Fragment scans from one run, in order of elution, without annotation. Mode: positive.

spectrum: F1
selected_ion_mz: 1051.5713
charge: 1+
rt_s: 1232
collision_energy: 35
masses: [415.3261, 1033.4630]
heights: [0.06, 1.00]

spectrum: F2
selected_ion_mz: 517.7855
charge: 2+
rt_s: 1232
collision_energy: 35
masses: [208.1996, 213.4600, 222.3833, 279.2280, 293.2520, 342.1278, 355.2438, 367.4585, 388.3770, 432.8549, 457.2322, 458.3023, 471.0617, 474.4665, 490.1552, 499.4969, 500.4457, 646.1791]
heights: [0.66, 0.21, 0.34, 0.95, 1.00, 0.90, 0.92, 0.40, 0.21, 0.24, 0.47, 0.21, 0.18, 0.22, 0.30, 0.78, 0.28, 0.24]

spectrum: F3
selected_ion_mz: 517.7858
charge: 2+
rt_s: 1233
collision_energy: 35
masses: [257.4202, 279.1505, 293.3629, 298.7222, 341.3492, 346.7596, 354.1322, 355.3492, 356.3989, 397.1876, 448.3093, 457.0789, 458.2358, 489.4365, 498.9756, 500.0104, 799.0237, 811.1926]
heights: [0.15, 0.11, 0.38, 0.30, 0.38, 0.33, 0.24, 0.69, 0.64, 0.22, 0.12, 1.00, 0.29, 0.32, 0.13, 0.26, 0.30, 0.10]

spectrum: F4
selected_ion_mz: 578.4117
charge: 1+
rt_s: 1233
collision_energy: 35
masses: [255.2811, 560.4153, 561.4765]
heights: [0.15, 1.00, 0.07]

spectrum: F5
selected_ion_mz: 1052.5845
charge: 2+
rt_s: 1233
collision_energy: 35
masses: [1033.6204, 1034.5034]
heights: [0.22, 1.00]

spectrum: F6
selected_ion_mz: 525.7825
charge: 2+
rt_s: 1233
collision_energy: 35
masses: [166.0716, 276.4345, 296.9948, 320.2698, 352.2303, 355.4473, 387.9106, 395.9992, 397.6003, 399.2496, 444.3766, 480.2131, 489.1180, 495.2612, 497.0446, 505.8677, 506.6384, 507.7247]
heights: [0.30, 0.29, 0.58, 0.27, 0.22, 0.47, 0.29, 0.20, 0.31, 0.53, 0.40, 0.36, 0.34, 0.24, 0.27, 1.00, 0.34, 0.38]

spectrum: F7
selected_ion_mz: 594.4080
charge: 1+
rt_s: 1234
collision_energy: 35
masses: [576.4073, 577.2038]
heights: [1.00, 0.06]

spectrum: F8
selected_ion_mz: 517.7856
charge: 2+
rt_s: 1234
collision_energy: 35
masses: [184.9330, 218.3578, 279.3864, 338.1525, 342.3331, 354.6316, 355.4066, 356.3974, 385.3625, 451.7347, 453.0468, 457.0894, 490.2372, 503.4695, 516.1843, 537.4188, 556.5408, 579.3809]
heights: [0.29, 0.33, 0.44, 0.18, 0.28, 0.58, 0.75, 1.00, 0.22, 0.17, 0.20, 0.46, 0.18, 0.21, 0.22, 0.42, 0.28, 0.18]

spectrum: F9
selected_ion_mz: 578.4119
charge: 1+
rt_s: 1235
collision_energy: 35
masses: [255.2058, 560.4040, 561.4018]
heights: [0.15, 1.00, 0.05]

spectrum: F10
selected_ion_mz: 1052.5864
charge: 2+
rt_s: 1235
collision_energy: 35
masses: [1034.4814]
heights: [1.00]

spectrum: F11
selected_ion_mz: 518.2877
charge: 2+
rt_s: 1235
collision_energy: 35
masses: [161.2935, 189.1437, 206.2653, 208.1245, 236.3551, 255.1573, 272.3381, 291.3602, 321.3376, 356.1629, 376.0392, 427.7450, 458.3135, 488.1325, 500.4402, 503.5392, 535.7767, 537.3137]
heights: [0.12, 0.15, 0.29, 0.17, 0.11, 0.15, 0.20, 0.11, 0.24, 1.00, 0.13, 0.15, 0.54, 0.31, 0.27, 0.53, 0.53, 0.13]

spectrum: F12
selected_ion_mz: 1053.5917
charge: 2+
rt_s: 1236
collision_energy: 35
masses: [1034.5615, 1035.5173, 1036.4587]
heights: [1.00, 0.49, 0.04]

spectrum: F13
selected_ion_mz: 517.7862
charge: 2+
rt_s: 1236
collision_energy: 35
masses: [208.2251, 227.3497, 271.1243, 279.2514, 325.2007, 341.1270, 355.2361, 356.3912, 360.3928, 415.9925, 457.2015, 458.2383, 473.5807, 487.4964, 497.1966, 499.0772, 503.4447, 654.1108]
heights: [0.52, 0.66, 0.31, 0.40, 0.34, 0.25, 0.74, 0.48, 0.38, 0.25, 0.34, 0.76, 0.25, 0.23, 1.00, 0.35, 0.33, 0.24]

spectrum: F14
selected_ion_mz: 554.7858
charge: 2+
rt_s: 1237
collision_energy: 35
masses: [392.0151, 392.6562, 393.5002, 426.8746, 436.4181, 474.3500, 489.4095, 499.8190, 534.3478, 536.4135, 538.4196, 545.9344, 632.2460, 632.9963, 668.9933, 677.2838, 691.3688, 701.8454]
heights: [0.56, 0.63, 0.49, 0.36, 0.32, 1.00, 0.45, 0.35, 0.33, 0.74, 0.35, 0.35, 0.45, 0.40, 0.48, 0.48, 0.80, 0.63]

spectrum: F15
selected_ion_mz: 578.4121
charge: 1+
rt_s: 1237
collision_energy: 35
masses: [255.1965, 560.4274, 561.4778]
heights: [0.14, 1.00, 0.06]

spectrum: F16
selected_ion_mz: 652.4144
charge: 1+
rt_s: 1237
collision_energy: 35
masses: [545.2685, 574.3594, 592.3979, 634.2650]
heights: [0.05, 0.11, 1.00, 0.08]

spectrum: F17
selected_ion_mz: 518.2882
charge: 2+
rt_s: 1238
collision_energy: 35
masses: [208.2983, 244.1272, 280.1357, 285.2711, 293.6572, 294.3149, 355.3016, 356.3961, 436.7495, 444.4608, 458.3787, 466.3513, 472.6608, 474.2962, 500.2233, 501.4360, 509.2545, 556.5602]
heights: [0.36, 0.11, 0.21, 0.17, 0.20, 0.36, 0.16, 0.65, 0.42, 0.15, 1.00, 0.37, 0.45, 0.20, 0.24, 0.29, 0.79, 0.13]

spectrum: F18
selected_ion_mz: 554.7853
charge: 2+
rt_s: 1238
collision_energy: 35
masses: [306.3042, 392.6760, 423.2629, 426.2682, 474.9544, 479.5764, 495.1652, 508.4647, 526.7344, 536.2796, 537.1589, 548.1067, 632.7752, 633.4666, 670.4128, 678.0648, 679.4409, 733.7252]
heights: [0.32, 0.53, 0.48, 0.37, 0.27, 0.97, 0.24, 0.24, 0.42, 1.00, 0.22, 0.64, 0.32, 0.60, 0.40, 0.29, 0.37, 0.22]

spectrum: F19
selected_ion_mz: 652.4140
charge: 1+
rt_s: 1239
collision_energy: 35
masses: [545.2274, 574.4053, 592.4051, 634.3392]
heights: [0.06, 0.11, 1.00, 0.09]

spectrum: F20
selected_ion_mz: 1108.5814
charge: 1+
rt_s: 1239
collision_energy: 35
masses: [1030.5173, 1048.4293, 1090.4270]
heights: [0.08, 1.00, 0.09]

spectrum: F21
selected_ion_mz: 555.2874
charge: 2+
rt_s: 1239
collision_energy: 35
masses: [198.2259, 199.1508, 344.8371, 348.8037, 365.5350, 376.3531, 394.3752, 404.9529, 423.2360, 463.3159, 525.7310, 538.6004, 691.9365]
heights: [0.05, 0.09, 0.07, 0.05, 0.07, 0.13, 1.00, 0.04, 0.14, 0.09, 0.06, 0.04, 0.09]

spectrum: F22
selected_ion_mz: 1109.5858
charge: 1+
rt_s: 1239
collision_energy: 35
masses: [1031.4567, 1048.6541, 1049.4658, 1091.5122]
heights: [0.09, 0.19, 1.00, 0.09]

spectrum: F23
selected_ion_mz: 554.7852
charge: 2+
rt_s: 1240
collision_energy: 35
masses: [177.3376, 187.3151, 293.4019, 302.4984, 312.7455, 361.4642, 393.5610, 404.9077, 422.8929, 423.5305, 426.2090, 439.2982, 481.8646, 524.6033, 536.5963, 540.0441, 629.3210, 632.9348]
heights: [0.11, 0.21, 0.19, 0.20, 0.45, 0.51, 0.09, 0.23, 1.00, 0.10, 0.12, 0.34, 0.65, 0.72, 0.93, 0.15, 0.35, 0.81]

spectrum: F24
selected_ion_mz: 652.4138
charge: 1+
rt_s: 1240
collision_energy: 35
masses: [545.3036, 574.3671, 592.3898, 634.4678]
heights: [0.07, 0.11, 1.00, 0.07]

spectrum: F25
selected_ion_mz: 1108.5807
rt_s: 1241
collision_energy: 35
masses: [1030.4802, 1048.4319, 1090.4247]
heights: [0.10, 1.00, 0.09]

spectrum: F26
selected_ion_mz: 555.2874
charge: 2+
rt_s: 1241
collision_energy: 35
masses: [194.9960, 254.1740, 327.2705, 362.9800, 393.4150, 394.3727, 423.1168, 458.6070, 495.1242, 527.1079, 538.5986, 541.3560, 650.6804, 679.2499, 733.1175]
heights: [0.09, 0.04, 0.05, 0.15, 0.08, 1.00, 0.70, 0.05, 0.33, 0.16, 0.06, 0.06, 0.07, 0.08, 0.19]

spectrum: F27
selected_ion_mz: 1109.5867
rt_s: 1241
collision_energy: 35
masses: [1031.5697, 1048.7131, 1049.5005, 1091.4994]
heights: [0.10, 0.23, 1.00, 0.08]

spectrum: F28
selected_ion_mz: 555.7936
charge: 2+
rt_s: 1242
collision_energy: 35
masses: [160.2447, 172.3539, 255.1701, 360.4216, 362.8852, 376.2736, 377.6246, 392.4871, 393.4043, 394.3393, 394.9555, 423.1850, 509.1754, 527.2229, 538.2994]
heights: [0.08, 0.04, 0.08, 0.11, 0.05, 0.26, 0.04, 0.04, 0.15, 1.00, 0.04, 0.16, 0.04, 0.07, 0.11]

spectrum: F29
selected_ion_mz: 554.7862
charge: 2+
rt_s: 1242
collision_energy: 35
masses: [267.1392, 340.1925, 344.8101, 375.5127, 392.3378, 394.2073, 423.2185, 441.9297, 457.3329, 470.4513, 536.4346, 539.1185, 541.4052, 624.5421, 691.9468, 702.3568, 735.5555, 1070.2620]
heights: [0.17, 0.18, 0.38, 0.16, 0.39, 0.44, 0.46, 0.39, 0.22, 0.17, 1.00, 0.39, 0.56, 0.43, 0.40, 0.28, 0.27, 0.17]

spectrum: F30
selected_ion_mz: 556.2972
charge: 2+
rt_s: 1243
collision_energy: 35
masses: [198.2460, 357.7891, 376.3833, 377.7254, 394.4466, 395.4395, 541.4290]
heights: [0.05, 0.07, 0.16, 0.04, 1.00, 0.05, 0.04]

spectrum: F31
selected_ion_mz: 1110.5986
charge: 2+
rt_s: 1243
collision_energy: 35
masses: [1032.4170, 1049.5503, 1050.5220, 1092.4078]
heights: [0.16, 0.18, 0.61, 1.00]

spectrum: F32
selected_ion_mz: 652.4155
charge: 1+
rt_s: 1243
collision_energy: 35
masses: [545.2770, 574.4152, 592.3854, 634.3625]
heights: [0.06, 0.10, 1.00, 0.08]

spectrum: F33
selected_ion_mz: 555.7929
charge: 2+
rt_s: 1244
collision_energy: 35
masses: [279.4174, 364.4299, 394.3667, 462.7224, 474.2854, 495.5261, 501.1087, 510.6085, 514.4094, 538.2975, 539.2228, 541.4072, 715.4919, 839.1175]
heights: [0.10, 0.05, 1.00, 0.08, 0.05, 0.06, 0.04, 0.06, 0.08, 0.41, 0.07, 0.07, 0.05, 0.04]

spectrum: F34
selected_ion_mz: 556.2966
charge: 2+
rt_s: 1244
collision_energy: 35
masses: [255.2822, 307.7736, 357.7473, 376.4209, 377.5848, 378.7335, 380.5450, 394.4583, 395.4752, 475.3884, 514.4036, 517.3216, 539.3772, 544.1085, 566.3624, 636.5974, 637.3049, 1092.5206]
heights: [0.09, 0.06, 0.32, 0.17, 1.00, 0.05, 0.07, 0.48, 0.06, 0.09, 0.06, 0.06, 0.09, 0.05, 0.06, 0.05, 0.06, 0.27]

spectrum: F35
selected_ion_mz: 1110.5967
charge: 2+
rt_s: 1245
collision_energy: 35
masses: [1032.5046, 1048.4877, 1049.7059, 1050.4990, 1091.8593, 1092.4794]
heights: [0.21, 0.06, 0.42, 0.81, 0.11, 1.00]

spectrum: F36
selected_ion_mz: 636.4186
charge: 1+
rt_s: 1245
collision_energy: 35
masses: [547.2513, 576.4265, 618.4081]
heights: [0.10, 1.00, 0.05]

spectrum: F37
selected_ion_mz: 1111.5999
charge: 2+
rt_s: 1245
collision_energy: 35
masses: [1032.4097, 1033.4315, 1050.7096, 1051.6090, 1092.3640, 1093.4667]
heights: [0.09, 0.13, 0.04, 0.15, 1.00, 0.92]

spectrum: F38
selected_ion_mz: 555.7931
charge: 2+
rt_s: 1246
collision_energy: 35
masses: [171.1365, 174.3793, 255.2657, 295.0079, 325.0634, 393.2213, 394.3488, 422.9457, 458.7875, 474.2985, 514.3316, 527.4496, 531.8868, 538.2492, 539.3723, 540.7803, 583.4201, 636.4426]
heights: [0.08, 0.06, 0.14, 0.10, 0.06, 0.12, 0.59, 0.08, 0.13, 0.08, 0.05, 0.06, 0.14, 0.26, 0.06, 0.20, 0.08, 1.00]

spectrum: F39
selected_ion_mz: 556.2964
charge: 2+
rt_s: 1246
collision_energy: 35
masses: [225.0967, 308.1079, 357.8116, 376.4135, 377.6365, 390.3889, 394.3690, 407.0651, 474.4397, 515.9444, 517.5253, 526.7139, 530.3609, 538.0218, 550.1366, 637.4620, 647.4673, 1092.4724]
heights: [0.09, 0.12, 0.26, 0.16, 0.74, 0.08, 1.00, 0.14, 0.17, 0.08, 0.17, 0.59, 0.09, 0.17, 0.18, 0.10, 0.09, 0.16]

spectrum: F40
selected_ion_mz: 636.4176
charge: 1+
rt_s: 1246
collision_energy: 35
masses: [547.2946, 576.3861]
heights: [0.10, 1.00]

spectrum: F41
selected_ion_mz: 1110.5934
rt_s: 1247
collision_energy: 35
masses: [1031.3264, 1032.3896, 1048.9512, 1049.7046, 1050.5120, 1091.3688, 1092.4575]
heights: [0.07, 0.15, 0.18, 0.73, 1.00, 0.06, 0.25]

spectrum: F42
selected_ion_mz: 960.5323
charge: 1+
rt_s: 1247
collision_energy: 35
masses: [853.3903, 882.4088, 900.4019, 942.3791]
heights: [0.05, 0.11, 1.00, 0.08]

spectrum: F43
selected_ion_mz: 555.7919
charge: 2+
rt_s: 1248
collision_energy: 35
masses: [281.4722, 341.2474, 393.2621, 394.3354, 423.1611, 438.5235, 465.5244, 493.5212, 500.7003, 519.2385, 526.1041, 529.6119, 537.1662, 538.3499, 546.8419, 549.3953, 576.5124, 636.4173]
heights: [0.22, 0.14, 0.18, 1.00, 0.37, 0.24, 0.24, 0.26, 0.54, 0.39, 0.19, 0.18, 0.75, 0.67, 0.33, 0.19, 0.29, 0.74]

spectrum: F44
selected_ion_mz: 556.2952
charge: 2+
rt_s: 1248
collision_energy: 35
masses: [338.8329, 376.4972, 377.7411, 394.3608, 395.4843, 426.8843, 476.8977, 512.2173, 526.3895, 526.9905, 530.2538, 535.1664, 536.8519, 538.2488, 539.1156, 546.8702, 651.6482, 1093.1503]
heights: [0.24, 0.11, 0.28, 1.00, 0.15, 0.19, 0.11, 0.12, 0.20, 0.52, 0.25, 0.30, 0.17, 0.16, 0.15, 0.11, 0.18, 0.16]

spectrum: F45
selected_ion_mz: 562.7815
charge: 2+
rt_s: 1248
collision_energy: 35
masses: [255.1940, 256.2744, 274.2182, 307.4205, 400.3723, 433.4019, 435.2834, 441.1405, 474.6188, 475.4622, 533.2421, 533.9225, 541.3776, 544.4898, 545.2361, 553.5081, 636.2942, 856.6174]
heights: [0.62, 1.00, 0.62, 0.16, 0.53, 0.15, 0.20, 0.27, 0.18, 0.29, 0.60, 0.71, 0.16, 0.50, 0.19, 0.30, 0.45, 0.17]

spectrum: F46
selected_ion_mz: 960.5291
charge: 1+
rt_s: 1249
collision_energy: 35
masses: [853.3354, 882.4223, 900.3921, 942.4211]
heights: [0.04, 0.13, 1.00, 0.10]

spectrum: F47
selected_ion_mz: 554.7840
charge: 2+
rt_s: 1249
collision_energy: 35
masses: [278.9843, 347.4247, 407.3356, 426.2841, 481.9837, 498.9987, 501.8597, 534.4665, 536.3268, 538.2132, 538.8305, 542.5495, 548.4164, 578.1175, 632.5270, 691.4765, 734.6340, 735.2360]
heights: [0.32, 0.23, 0.22, 0.52, 0.34, 0.32, 0.30, 0.79, 0.66, 0.82, 0.26, 0.33, 0.58, 0.22, 0.21, 1.00, 0.35, 0.21]

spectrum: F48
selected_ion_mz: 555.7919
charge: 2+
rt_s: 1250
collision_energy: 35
masses: [244.2677, 251.2086, 393.3273, 394.4548, 407.2858, 408.3596, 452.1942, 457.2242, 467.5297, 474.6963, 525.9528, 529.4081, 533.2679, 537.2985, 538.3233, 539.2931, 636.3287, 704.7776]
heights: [0.13, 0.13, 0.24, 0.89, 0.23, 0.12, 0.15, 0.14, 0.26, 0.25, 0.21, 0.16, 0.14, 0.53, 1.00, 0.25, 0.44, 0.15]

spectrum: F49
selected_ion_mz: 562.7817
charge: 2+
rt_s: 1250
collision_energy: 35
masses: [255.3393, 256.2746, 274.2936, 400.4973, 432.2517, 475.2182, 481.7913, 531.7924, 533.5071, 534.3693, 544.2392, 545.1604, 548.9478, 554.3660, 636.4160, 799.5357, 856.3746, 1092.5212]
heights: [0.26, 0.22, 0.14, 0.23, 0.16, 0.88, 0.13, 0.37, 1.00, 0.30, 0.66, 0.35, 0.16, 0.17, 0.29, 0.14, 0.18, 0.17]

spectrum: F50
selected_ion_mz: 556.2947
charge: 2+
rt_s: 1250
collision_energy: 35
masses: [376.4469, 394.3760, 406.4416, 408.3328, 435.9147, 441.3652, 503.6987, 510.4279, 526.0759, 526.8483, 531.5732, 538.2915, 539.2836, 541.6379, 624.7221, 637.4599, 714.4434, 804.8104]
heights: [0.34, 0.75, 0.24, 0.18, 0.36, 0.25, 0.17, 0.17, 0.63, 1.00, 0.19, 0.62, 0.91, 0.33, 0.29, 0.46, 0.18, 0.28]

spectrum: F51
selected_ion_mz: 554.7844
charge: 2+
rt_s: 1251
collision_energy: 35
masses: [379.4565, 393.3076, 457.5970, 461.4172, 495.4304, 535.2441, 536.3020, 538.3529, 539.3957, 543.7697, 632.6483, 639.1870, 688.9977, 691.1459, 692.1678, 702.9894, 733.6493, 747.8967]
heights: [0.38, 0.47, 0.66, 0.44, 0.79, 0.44, 0.94, 0.65, 0.45, 0.41, 0.71, 0.48, 0.46, 1.00, 0.48, 0.54, 0.98, 0.55]

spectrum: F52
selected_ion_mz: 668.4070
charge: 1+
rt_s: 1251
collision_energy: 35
masses: [590.3996, 607.3451, 608.3243, 650.3036]
heights: [0.14, 0.05, 0.32, 1.00]

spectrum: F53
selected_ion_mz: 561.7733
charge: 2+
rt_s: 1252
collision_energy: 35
masses: [255.1598, 256.3279, 273.2708, 302.8985, 373.6143, 381.1801, 382.4010, 398.4195, 399.4338, 400.5135, 435.2620, 474.5396, 475.1870, 504.5977, 512.4907, 533.3438, 543.3052, 544.4704]
heights: [0.51, 0.19, 0.11, 0.10, 0.10, 0.21, 0.09, 0.27, 1.00, 0.24, 0.23, 0.16, 0.15, 0.10, 0.09, 0.46, 0.25, 0.15]

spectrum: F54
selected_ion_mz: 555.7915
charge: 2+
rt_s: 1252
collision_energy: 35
masses: [177.2432, 376.4000, 393.1212, 394.4640, 407.2109, 425.6745, 465.1526, 474.0604, 504.7241, 512.0460, 519.4854, 521.3107, 526.1950, 537.3748, 538.4728, 541.1681, 636.5281, 692.8550]
heights: [0.22, 0.28, 0.38, 0.18, 0.43, 0.28, 0.33, 0.35, 0.27, 0.21, 0.17, 0.24, 0.39, 0.93, 1.00, 0.16, 0.34, 0.19]

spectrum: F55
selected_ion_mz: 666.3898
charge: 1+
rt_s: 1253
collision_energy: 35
masses: [606.3345, 648.4461]
heights: [1.00, 0.06]

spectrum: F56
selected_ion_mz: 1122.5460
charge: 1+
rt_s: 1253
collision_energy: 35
masses: [426.4189, 444.2982, 504.3672, 606.3453, 930.3578, 990.4717, 1062.3910, 1104.4739]
heights: [0.05, 0.29, 0.06, 0.12, 0.09, 0.05, 1.00, 0.17]

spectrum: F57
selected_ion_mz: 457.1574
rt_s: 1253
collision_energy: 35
masses: [241.1470, 255.2198, 259.2914, 271.0580, 273.0254, 294.7979, 298.9002, 325.1367, 329.7879, 345.2515, 396.3818, 397.3143, 409.4515, 414.3662, 421.3070, 422.3383, 439.2201, 448.4790]
heights: [0.21, 0.28, 0.17, 0.28, 0.15, 0.42, 0.41, 0.96, 0.21, 0.18, 0.38, 0.36, 0.19, 0.40, 0.25, 0.38, 1.00, 0.42]

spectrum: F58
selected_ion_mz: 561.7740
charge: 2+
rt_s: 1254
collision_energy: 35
masses: [163.1827, 255.2985, 256.2271, 273.2752, 287.1662, 398.5263, 399.4251, 400.4310, 434.4296, 435.3015, 480.7526, 512.0740, 538.0917, 544.5486, 547.2757, 548.5532, 768.2723, 776.9778]
heights: [0.17, 1.00, 0.26, 0.20, 0.20, 0.41, 0.78, 0.17, 0.22, 0.31, 0.15, 0.15, 0.12, 0.40, 0.09, 0.14, 0.11, 0.10]

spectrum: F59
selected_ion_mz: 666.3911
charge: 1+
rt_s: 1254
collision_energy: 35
masses: [606.3472, 648.4146]
heights: [1.00, 0.06]

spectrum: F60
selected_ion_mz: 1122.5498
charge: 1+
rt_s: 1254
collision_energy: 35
masses: [426.4488, 444.3733, 504.3940, 606.3999, 666.3673, 930.3986, 990.4282, 1062.3899, 1104.4817]
heights: [0.04, 0.27, 0.06, 0.13, 0.04, 0.09, 0.06, 1.00, 0.17]

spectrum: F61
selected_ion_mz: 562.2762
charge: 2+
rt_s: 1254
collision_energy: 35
masses: [199.3367, 255.2004, 273.3061, 274.0958, 399.3199, 400.4202, 430.7897, 433.4827, 486.4997, 497.5167, 498.1620, 512.2438, 530.2706, 533.3854, 538.7431, 542.5911, 544.4512, 545.1146]
heights: [0.26, 0.61, 0.26, 0.41, 0.43, 0.65, 0.19, 0.22, 0.18, 0.36, 0.37, 0.18, 0.54, 0.67, 0.60, 0.41, 1.00, 0.39]

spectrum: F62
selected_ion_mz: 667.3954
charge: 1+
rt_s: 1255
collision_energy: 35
masses: [607.2734, 649.2838]
heights: [1.00, 0.06]

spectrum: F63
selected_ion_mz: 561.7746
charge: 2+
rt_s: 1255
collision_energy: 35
masses: [255.2313, 256.4675, 273.1578, 274.2168, 285.1040, 299.1779, 302.9024, 320.8978, 382.8648, 398.6554, 399.3022, 400.4601, 405.1752, 435.4380, 494.3417, 544.3420, 545.9864, 856.4573]
heights: [0.58, 0.18, 0.16, 0.15, 0.20, 0.12, 0.13, 0.13, 0.17, 0.52, 1.00, 0.17, 0.11, 0.26, 0.31, 0.54, 0.12, 0.18]

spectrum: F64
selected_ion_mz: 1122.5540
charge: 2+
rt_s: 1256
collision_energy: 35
masses: [426.3672, 444.3235, 504.3246, 606.4218, 930.4299, 990.4512, 1062.4446, 1104.5029]
heights: [0.05, 0.29, 0.05, 0.16, 0.11, 0.07, 1.00, 0.18]

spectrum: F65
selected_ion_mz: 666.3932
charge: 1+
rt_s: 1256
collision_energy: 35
masses: [577.1328, 606.3544, 648.3088]
heights: [0.04, 1.00, 0.06]

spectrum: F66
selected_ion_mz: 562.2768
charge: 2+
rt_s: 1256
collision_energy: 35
masses: [167.2471, 225.0696, 243.8512, 255.3076, 256.1538, 273.3962, 398.3147, 399.3677, 400.5076, 435.1568, 469.3655, 488.3711, 532.0214, 533.4789, 544.3284, 589.5087, 857.2849]
heights: [0.05, 0.06, 0.04, 0.10, 0.14, 0.08, 0.19, 0.32, 0.15, 0.05, 0.14, 0.12, 0.05, 0.09, 1.00, 0.14, 0.07]

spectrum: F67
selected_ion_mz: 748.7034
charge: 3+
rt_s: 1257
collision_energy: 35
masses: [389.3864, 395.3502, 402.1150, 408.4639, 456.9782, 474.2133, 557.1877, 573.7709, 580.8210, 586.4711, 596.4832, 623.4544, 638.4179, 662.3343, 679.7629, 716.1887, 886.6987, 969.9223]
heights: [0.26, 0.39, 0.23, 0.30, 0.33, 0.32, 0.29, 1.00, 0.35, 0.33, 0.33, 0.34, 0.61, 0.43, 0.61, 0.27, 0.29, 0.55]

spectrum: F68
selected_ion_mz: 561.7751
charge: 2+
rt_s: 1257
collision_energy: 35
masses: [199.3672, 255.3116, 275.4903, 343.0237, 349.5187, 379.9822, 382.3502, 398.1819, 399.4413, 400.3564, 435.2419, 450.3927, 454.5056, 480.5945, 487.6595, 544.4892, 856.2432, 1084.6616]
heights: [0.09, 0.38, 0.14, 0.07, 0.08, 0.07, 0.12, 0.15, 1.00, 0.12, 0.20, 0.12, 0.11, 0.14, 0.09, 0.53, 0.12, 0.09]

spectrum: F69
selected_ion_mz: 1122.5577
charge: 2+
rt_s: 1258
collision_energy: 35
masses: [444.3238, 504.2159, 606.4376, 930.3425, 972.4537, 990.6333, 1062.3850, 1104.6212]
heights: [0.27, 0.06, 0.12, 0.08, 0.05, 0.05, 1.00, 0.14]

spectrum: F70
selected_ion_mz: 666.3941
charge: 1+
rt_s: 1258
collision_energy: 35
masses: [606.3320, 648.3846]
heights: [1.00, 0.05]

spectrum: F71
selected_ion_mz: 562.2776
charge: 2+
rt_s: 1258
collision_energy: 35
masses: [171.0169, 220.1901, 319.2073, 372.8943, 391.3304, 398.1520, 399.3805, 400.4574, 434.3021, 435.2606, 510.9250, 512.3690, 533.3835, 544.4604, 548.6722, 553.2588, 553.9576, 1122.5547]
heights: [0.09, 0.10, 0.17, 0.12, 0.09, 0.13, 0.50, 0.44, 0.12, 0.09, 0.09, 0.15, 0.47, 1.00, 0.23, 0.12, 0.10, 0.17]

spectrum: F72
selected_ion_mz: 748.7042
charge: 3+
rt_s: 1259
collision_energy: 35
masses: [256.1281, 273.4937, 329.2452, 464.3654, 511.8637, 577.8057, 580.7012, 581.4257, 668.2447, 688.2631, 704.3559, 713.4742, 720.3234, 731.1456, 872.6295, 900.9644, 960.7232, 1123.6792]
heights: [0.26, 0.32, 0.37, 0.26, 0.33, 0.48, 0.53, 0.84, 0.39, 0.34, 1.00, 0.32, 0.56, 0.28, 0.92, 0.25, 0.34, 0.95]

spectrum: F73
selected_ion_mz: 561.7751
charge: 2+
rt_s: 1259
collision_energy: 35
masses: [160.4224, 239.1704, 255.2898, 256.0569, 272.9769, 345.1630, 345.9804, 399.3276, 400.4667, 474.8409, 505.9321, 530.4247, 533.3534, 543.3892, 544.2902, 549.4113, 634.7686, 710.8171]
heights: [0.07, 0.09, 0.27, 0.08, 0.16, 0.10, 0.08, 1.00, 0.26, 0.16, 0.27, 0.11, 0.17, 0.32, 0.13, 0.24, 0.28, 0.11]

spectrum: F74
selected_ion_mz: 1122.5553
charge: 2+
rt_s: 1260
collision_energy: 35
masses: [426.3550, 444.4021, 504.3593, 606.3014, 930.4882, 990.4741, 1062.3749, 1104.5892]
heights: [0.04, 0.28, 0.06, 0.09, 0.09, 0.05, 1.00, 0.14]

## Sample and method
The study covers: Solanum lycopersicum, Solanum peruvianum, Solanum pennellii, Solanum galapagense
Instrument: LTQ-FT (Thermo Fisher Scientific)
Run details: organism: Solanum pennellii; tissue: fruit; cultivar: LA0716
Data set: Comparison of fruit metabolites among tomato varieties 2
